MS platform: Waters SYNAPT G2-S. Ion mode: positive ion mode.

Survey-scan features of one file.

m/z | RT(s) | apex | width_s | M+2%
617.4584 | 9 | 3.3e3 | 4 | -
691.4261 | 10 | 4.0e3 | 6 | -
537.3945 | 15 | 2.4e5 | 5 | 10
553.3695 | 15 | 7.6e4 | 6 | 16
515.4126 | 16 | 1.1e5 | 5 | 13
617.3950 | 16 | 2.5e4 | 6 | -
663.4533 | 16 | 1.2e4 | 5 | -
607.5650 | 16 | 8.1e3 | 6 | -
511.3405 | 16 | 6.3e3 | 9 | -
385.1739 | 16 | 5.5e3 | 4 | -
696.6468 | 17 | 9.4e3 | 15 | -
550.6284 | 18 | 1.1e5 | 12 | 8
615.3386 | 18 | 1.9e4 | 11 | -
682.3136 | 18 | 1.4e4 | 5 | -
401.1451 | 18 | 7.3e3 | 5 | -
617.3404 | 18 | 7.2e3 | 5 | -
437.2206 | 19 | 6.9e4 | 4 | -
694.6331 | 19 | 2.9e4 | 14 | -
669.6212 | 19 | 1.2e4 | 14 | -
464.2724 | 20 | 8.0e3 | 19 | -
485.1861 | 20 | 6.8e3 | 24 | -
263.1185 | 22 | 1.9e5 | 17 | -
522.5970 | 22 | 3.1e4 | 15 | -
437.1500 | 22 | 2.6e4 | 20 | -
693.6212 | 22 | 1.3e4 | 14 | -
626.5711 | 22 | 9.8e3 | 12 | -
436.8551 | 22 | 9.1e3 | 15 | -
747.4213 | 22 | 8.7e3 | 14 | -
652.5868 | 22 | 7.3e3 | 11 | -
548.6125 | 22 | 7.2e3 | 13 | -
358.2162 | 22 | 7.0e3 | 10 | -
333.1520 | 22 | 5.1e3 | 9 | -
682.6323 | 22 | 5.0e3 | 8 | -
927.4360 | 23 | 7.0e5 | 10 | 77
491.1817 | 23 | 6.0e5 | 10 | 22
682.3495 | 23 | 4.2e5 | 8 | -
464.2222 | 23 | 1.2e5 | 13 | -
246.8631 | 23 | 1.1e5 | 8 | 14
973.4401 | 23 | 9.8e4 | 13 | 80
499.1834 | 23 | 8.2e4 | 34 | 52
437.6672 | 23 | 7.8e4 | 18 | -
395.2144 | 23 | 7.5e4 | 19 | -
393.2000 | 23 | 7.3e4 | 19 | -
335.0486 | 23 | 7.0e4 | 13 | -
394.2057 | 23 | 6.2e4 | 19 | -
637.1120 | 23 | 5.9e4 | 9 | 29
438.6913 | 23 | 4.5e4 | 18 | -
220.0999 | 23 | 4.2e4 | 18 | -
559.1690 | 23 | 4.1e4 | 21 | 28
925.4400 | 23 | 4.0e4 | 13 | -
495.1792 | 23 | 3.9e4 | 16 | 28
478.1585 | 23 | 3.4e4 | 13 | 48
218.8682 | 23 | 3.3e4 | 10 | -
281.1277 | 23 | 3.1e4 | 15 | -
489.1862 | 23 | 3.1e4 | 13 | -
477.2564 | 23 | 3.1e4 | 15 | -
537.1870 | 23 | 3.0e4 | 24 | -
172.8627 | 23 | 2.7e4 | 9 | -
381.0538 | 23 | 2.7e4 | 21 | -
411.2107 | 23 | 2.7e4 | 14 | -
681.3515 | 23 | 2.6e4 | 8 | -
283.1084 | 23 | 2.5e4 | 10 | -
265.1335 | 23 | 2.5e4 | 19 | -
379.1841 | 23 | 2.3e4 | 23 | -
219.0922 | 23 | 2.3e4 | 20 | -
438.7880 | 23 | 2.1e4 | 9 | -
605.1743 | 23 | 2.1e4 | 28 | -
205.0767 | 23 | 2.1e4 | 20 | -
248.0951 | 23 | 1.9e4 | 18 | -
264.8736 | 23 | 1.8e4 | 9 | -
178.0873 | 23 | 1.7e4 | 11 | -
315.2144 | 23 | 1.7e4 | 19 | -
202.8733 | 23 | 1.7e4 | 10 | -
439.0268 | 23 | 1.6e4 | 8 | -
318.7932 | 23 | 1.6e4 | 9 | -
641.5905 | 23 | 1.4e4 | 14 | -
190.8733 | 23 | 1.4e4 | 10 | -
1193.5913 | 23 | 1.4e4 | 8 | -
435.1037 | 23 | 1.4e4 | 13 | -
244.8678 | 23 | 1.4e4 | 9 | -
436.9529 | 23 | 1.3e4 | 11 | -
483.1541 | 23 | 1.2e4 | 27 | -
249.1017 | 23 | 1.1e4 | 20 | -
990.4310 | 23 | 1.1e4 | 10 | -
436.8087 | 23 | 1.1e4 | 23 | -
457.0969 | 23 | 1.1e4 | 6 | -
961.4169 | 23 | 1.0e4 | 14 | -
194.9857 | 23 | 9.5e3 | 12 | -
267.1126 | 23 | 9.3e3 | 72 | -
654.6022 | 23 | 9.3e3 | 15 | -
436.9245 | 23 | 9.3e3 | 5 | -
436.8215 | 23 | 9.2e3 | 11 | -
575.3477 | 23 | 9.1e3 | 74 | -
159.0810 | 23 | 9.1e3 | 17 | -
520.2441 | 23 | 8.3e3 | 9 | -
493.2522 | 23 | 8.3e3 | 15 | -
621.1410 | 23 | 7.8e3 | 25 | -
423.2477 | 23 | 7.8e3 | 20 | -
635.1167 | 23 | 7.7e3 | 7 | -
1091.3781 | 23 | 7.6e3 | 5 | -
